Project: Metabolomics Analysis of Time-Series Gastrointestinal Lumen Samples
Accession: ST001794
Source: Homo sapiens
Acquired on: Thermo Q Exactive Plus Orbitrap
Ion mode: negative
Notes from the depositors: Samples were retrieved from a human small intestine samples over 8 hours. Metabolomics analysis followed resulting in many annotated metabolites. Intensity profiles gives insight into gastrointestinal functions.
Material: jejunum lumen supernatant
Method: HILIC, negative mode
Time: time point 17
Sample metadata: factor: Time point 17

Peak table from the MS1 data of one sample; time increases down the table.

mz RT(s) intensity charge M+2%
323.130 533 1.2e5 - -
289.992 533 1.1e5 - -
534.219 533 8.8e4 - -
288.119 533 8.0e4 - -
529.187 533 4.7e5 1 3
107.086 533 3.0e5 - -
532.206 533 1.5e5 1 -
342.093 533 1.1e5 1 -
150.069 534 6.3e5 1 4
131.053 534 4.8e5 1 -
152.079 534 4.2e5 1 -
130.046 534 3.0e5 1 11
133.065 534 2.2e5 - -
105.073 534 6.4e5 1 -
148.057 534 6.3e5 - -
147.041 534 2.2e5 - -
132.059 534 1.3e5 - -
191.018 534 2.0e5 - -
183.969 534 1.5e5 - -
337.062 534 5.0e5 1 -
353.087 534 4.6e5 - -
546.733 534 2.6e5 2 -
340.081 534 2.3e5 - -
245.970 534 1.4e5 - -
359.044 534 1.2e5 - -
302.135 534 8.8e4 - -
272.124 534 8.1e4 - -
448.306 534 7.4e4 - -
286.973 535 5.3e5 1 -
199.071 535 1.2e5 - -
374.155 535 9.1e4 - -
386.117 535 7.8e4 - -
354.090 536 7.9e4 - -
332.145 536 1.8e5 1 -
343.161 536 9.6e4 - -
131.081 536 2.1e5 - -
105.018 536 2.0e5 - -
258.109 536 1.5e5 - -
168.026 536 1.2e5 - -
204.003 536 8.3e4 - -
214.032 537 1.9e5 - -
267.145 537 1.3e5 1 -
236.014 537 9.2e4 - -
174.087 537 5.7e5 1 -
215.032 537 4.0e5 - -
329.146 537 2.7e5 1 -
217.029 537 1.5e5 - -
390.869 537 1.2e5 - -
89.023 538 7.0e5 - -
553.225 538 1.9e5 1 -
491.180 538 3.1e5 1 -
516.203 538 2.4e5 1 -
510.142 538 1.5e5 1 -
493.192 538 1.4e5 - -
228.098 538 1.3e5 - -
561.213 538 1.3e5 1 -
517.187 538 3.4e5 1 -
87.007 538 1.5e5 - -
78.957 538 9.3e4 - -
401.167 538 9.1e4 - -
61.796 538 8.5e4 - -
459.044 538 8.5e4 - -
113.023 539 4.3e5 - -
71.012 539 3.4e5 - -
473.161 539 2.7e5 1 -
119.033 539 2.6e5 - -
482.035 539 7.5e4 - -
202.082 539 9.0e4 - -
544.198 540 1.4e5 - -
476.180 540 9.8e4 - -
341.219 540 1.9e5 - -
309.082 540 1.4e5 - -
99.044 540 1.4e5 - -
449.169 541 2.1e5 - -
181.059 541 1.6e5 - -
391.122 541 1.3e5 - -
138.018 541 1.1e5 - -
431.139 542 4.3e5 - -
446.150 542 3.2e5 - -
246.108 542 1.3e5 - -
318.130 542 1.1e5 - -
490.215 542 3.5e5 - -
133.049 544 4.4e5 - -
99.044 544 1.8e5 - -
378.088 544 6.9e5 - -
125.023 544 6.6e5 - -
729.229 544 6.4e5 1 -
388.105 544 6.2e5 - -
131.033 544 6.2e5 - -
85.278 544 4.2e5 - -
85.028 544 3.5e5 - -
95.012 544 3.3e5 - -
149.044 544 3.3e5 - -
389.217 544 2.5e5 - -
81.033 544 2.5e5 - -
426.198 544 2.3e5 - -
327.092 544 2.1e5 - -
309.082 544 2.1e5 - -
385.026 544 1.9e5 - -
388.252 544 1.8e5 - -
162.051 544 9.5e4 - -
97.279 544 8.8e4 - -
85.528 544 7.7e4 - -
75.914 545 3.9e5 - -
267.071 545 1.9e5 - -
304.209 545 1.1e5 - -
170.806 545 1.0e5 - -
90.756 545 9.1e4 - -
332.146 546 2.0e5 - -
513.121 546 2.5e5 - -
499.178 546 2.4e5 - -
105.018 547 4.2e5 - -
426.124 547 3.9e5 1 -
171.005 547 1.8e5 - -
131.045 547 9.9e4 - -
533.171 547 3.7e5 1 -
100.932 547 3.7e5 - -
115.919 547 1.4e5 - -
229.936 547 1.1e5 - -
207.050 547 9.8e4 - -
188.940 547 9.2e4 - -
273.120 547 9.0e4 - -
459.044 547 8.1e4 - -
482.035 547 7.4e4 - -
98.905 547 7.3e4 - -
705.206 548 1.1e5 - -
112.984 548 3.9e5 - -
591.262 548 7.7e4 - -
132.866 549 2.8e5 - -
589.208 549 1.5e5 1 -
390.869 549 1.1e5 - -
387.248 549 9.1e4 - -
473.199 549 8.9e4 - -
133.013 549 7.4e4 - -
175.071 549 6.1e5 1 -
101.023 550 5.5e5 - -
113.023 550 1.8e5 - -
112.984 550 5.0e5 - -
373.172 550 8.1e4 1 -
216.098 550 2.0e5 - -
558.214 550 1.3e5 1 -
65.013 550 1.1e5 - -
75.007 550 9.4e4 - -
246.109 551 4.6e5 1 -
134.863 551 1.8e5 - -
258.181 552 5.0e5 1 -
132.866 552 2.7e5 - -
600.297 552 2.6e5 1 6
482.235 552 1.7e5 1 -
403.182 552 1.2e5 1 -
136.862 552 9.0e4 - -
105.018 553 5.8e5 1 -
409.095 553 8.6e4 1 -
75.007 553 8.5e4 - -
331.125 553 8.3e4 1 -
146.044 553 3.5e5 - -
523.088 553 9.1e4 - -
433.192 554 8.0e4 - -
202.082 554 1.1e5 1 -
105.018 554 5.8e5 - -
222.043 555 7.7e4 - -
547.198 555 5.6e5 1 5
524.246 555 9.6e4 1 -
112.984 555 6.4e5 1 -
100.932 555 1.7e5 - -
132.866 556 2.6e5 - -
61.987 556 1.0e5 - -
75.007 556 9.2e4 - -
304.114 557 9.9e4 1 -
373.208 557 3.4e5 1 -
545.182 557 1.1e5 1 -
315.130 557 9.6e4 1 -
131.045 557 9.5e4 - -
246.109 558 5.0e5 1 -
346.125 558 4.4e5 1 2
185.055 558 3.9e5 1 1
574.209 558 1.4e5 1 9
225.048 558 8.9e4 1 -
588.225 558 7.5e4 1 -
161.055 558 5.8e5 1 3
460.204 558 1.7e5 1 -
303.130 558 1.6e5 1 -
503.172 558 1.5e5 1 -
359.156 558 1.5e5 1 -
489.052 559 1.0e5 1 -
202.082 559 1.7e5 - -
306.130 560 2.1e5 1 -
236.022 560 2.8e5 1 4
147.028 560 1.8e5 - -
297.069 561 2.2e5 1 -
221.902 561 7.5e4 - -
189.050 561 1.9e5 1 -
91.058 561 1.3e5 - -
188.066 561 9.1e4 - -
134.041 561 1.5e5 - -
65.013 561 1.2e5 - -
100.932 562 1.6e5 - -
116.927 562 2.1e5 - -
363.151 562 1.9e5 1 -
194.037 562 1.2e5 - -
87.007 562 9.2e4 - -
409.095 562 9.1e4 1 -
101.023 562 1.5e5 - -
535.150 562 1.0e5 1 -
477.164 563 3.6e5 1 -
134.041 563 2.0e5 - -
474.145 563 1.9e5 1 15
100.932 563 1.5e5 - -
289.114 563 1.0e5 1 -
446.188 563 2.2e5 1 -
65.013 563 9.0e4 - -
88.039 563 1.5e5 - -
161.055 564 1.0e5 - -
75.007 564 1.0e5 - -
61.987 564 9.6e4 - -
604.257 565 1.3e5 1 -
161.055 565 2.8e5 1 -
134.041 565 2.7e5 - -
91.058 565 2.7e5 - -
202.082 565 8.0e4 - -
272.957 565 7.7e4 1 -
88.039 565 1.9e5 - -
96.968 565 1.9e5 - -
376.135 565 1.6e5 1 -
332.109 565 1.4e5 1 -
293.087 565 9.0e4 1 -
203.035 565 7.8e4 - -
334.125 566 2.8e5 1 -
290.068 566 9.7e4 1 -
91.058 566 2.7e5 - -
262.104 566 8.1e4 - -
303.130 567 3.1e5 1 -
135.028 567 1.0e5 - -
273.120 567 4.5e5 1 -
574.209 567 1.3e5 1 -
304.114 568 1.3e5 1 -
175.023 568 9.7e4 - -
439.085 569 5.3e5 1 5
225.098 569 1.2e5 1 -
433.156 569 1.0e5 1 -
362.874 569 8.0e4 1 6
219.061 569 5.8e5 1 10
191.018 569 2.4e5 - -
293.044 569 2.0e5 1 -
134.041 569 2.8e5 - -
275.976 569 1.2e5 1 -
176.935 569 1.1e5 - -
372.080 569 9.5e4 1 -
474.183 570 2.5e5 1 -
194.945 570 1.4e5 - -
216.927 570 8.3e4 - -
88.039 570 1.9e5 - -
78.957 571 5.1e5 - -
255.007 571 1.2e5 - -
75.007 571 1.1e5 - -
246.072 571 7.3e4 - -
164.956 571 1.2e5 - -
215.066 571 8.8e4 1 -
105.018 572 2.7e5 - -
492.193 572 1.1e5 1 -
188.066 573 4.3e5 1 -
259.104 573 5.8e5 1 -
362.120 573 2.1e5 1 -
642.164 573 1.1e5 1 -
113.023 573 7.7e4 - -
292.114 574 3.5e5 1 -
387.151 574 3.1e5 1 -
590.193 574 1.7e5 1 3
544.187 574 1.7e5 1 -
290.098 574 1.2e5 - -
580.164 574 1.1e5 1 33
404.177 574 1.0e5 - -
334.125 575 5.3e5 1 -
243.061 575 5.0e5 1 -
131.081 575 1.6e5 - -
242.150 575 8.1e4 - -
135.028 575 7.8e4 - -
171.040 575 8.0e4 - -
91.058 576 3.5e5 - -
271.081 576 7.6e4 - -
131.081 576 7.0e5 1 -
179.141 576 2.5e5 - -
255.109 576 1.8e5 1 -
138.125 576 1.2e5 - -
347.215 576 1.2e5 - -
174.100 576 1.2e5 - -
75.007 576 1.1e5 - -
241.091 577 2.1e5 1 14
101.023 577 8.4e4 - -
313.187 577 8.2e4 1 -
135.028 577 1.2e5 - -
496.177 578 1.8e5 1 -
501.209 578 1.1e5 1 -
386.129 579 5.4e5 1 2
376.100 579 3.1e5 1 27
91.058 579 3.0e5 - -
340.124 579 2.1e5 1 -
388.146 579 2.1e5 1 -
495.193 579 1.4e5 1 5
134.041 580 4.4e5 1 -
245.088 580 3.0e5 1 -
88.039 580 2.9e5 - -
248.088 580 2.4e5 - -
100.932 580 1.4e5 - -
211.083 580 1.4e5 1 -
347.120 580 1.2e5 1 -
61.987 580 1.0e5 - -
445.091 580 7.4e4 - -
153.147 580 5.4e5 1 -
158.086 580 3.8e5 - -
332.031 580 3.2e5 1 -
146.044 580 2.5e5 1 -
319.125 580 1.5e5 1 -
164.956 580 9.9e4 - -
222.049 580 9.6e4 - -
65.013 580 9.2e4 - -
348.104 580 8.5e4 - -
155.058 580 8.4e4 - -
213.084 581 2.4e5 1 -
362.119 581 1.5e5 1 -
379.172 581 1.1e5 1 -
487.213 581 9.0e4 1 -
376.146 581 8.9e4 - -
225.098 582 7.2e5 1 -
192.058 582 1.6e5 - -
75.007 582 9.7e4 - -
275.099 582 6.3e5 1 -
260.088 582 4.0e5 1 -
320.109 582 3.4e5 1 -
247.056 582 3.0e5 1 -
242.077 582 1.8e5 - -
229.046 582 1.2e5 - -
374.131 583 4.8e5 1 2
135.028 583 2.1e5 - -
133.094 583 2.0e5 - -
105.018 584 4.6e5 - -
258.038 584 3.3e5 1 -
133.094 584 2.3e5 1 -
87.007 584 1.1e5 - -
283.104 584 1.1e5 1 -
61.987 584 1.0e5 - -
306.093 584 8.8e4 - -
587.231 584 1.5e5 1 9
338.084 584 1.1e5 1 -
177.039 584 9.9e4 1 -
404.141 584 9.5e4 1 -
75.007 584 1.0e5 - -
219.061 584 8.9e4 - -
361.136 585 1.6e5 1 -
201.050 585 9.1e4 - -
78.957 585 1.8e5 - -
255.109 585 1.4e5 1 -
319.125 585 8.0e4 1 -
87.007 585 8.9e4 - -
75.007 585 1.1e5 - -
377.130 585 8.3e4 1 -
278.098 586 2.9e5 1 -
282.120 586 1.4e5 1 -
216.134 587 7.3e4 - -
105.018 587 2.2e5 - -
241.093 587 9.7e4 - -
374.131 588 5.2e5 1 3
347.120 588 3.8e5 1 3
540.178 588 9.3e4 1 -
632.203 588 6.1e5 1 7
639.218 588 1.2e5 1 -
87.007 588 8.4e4 - -
601.138 588 8.1e4 1 -
617.153 589 1.1e5 1 -
113.023 589 1.0e5 1 -
116.024 589 8.7e4 - -
65.013 589 8.2e4 - -
407.141 589 8.0e4 1 -
566.156 589 8.0e4 1 -
539.137 589 6.4e5 1 33
146.922 589 1.7e5 - -
246.145 589 1.7e5 1 -
102.932 590 9.3e4 - -
146.922 591 2.5e5 - -
192.928 591 2.0e5 1 41
90.932 591 1.3e5 - -
377.085 591 5.3e5 1 30
308.098 591 3.5e5 - -
148.917 591 9.5e4 - -
96.968 592 2.8e5 - -
75.007 592 8.8e4 - -
96.968 592 3.1e5 - -
132.866 592 2.1e5 - -
132.029 594 6.6e5 - -
159.092 594 1.9e5 - -
116.927 594 1.6e5 - -
105.018 594 1.5e5 - -
61.987 594 9.4e4 - -
241.093 594 1.1e5 1 -
470.150 594 9.9e4 1 -
202.119 594 9.7e4 - -
116.024 594 7.8e4 - -
75.007 594 8.9e4 - -
78.957 595 1.2e5 - -
434.152 595 8.7e4 1 -
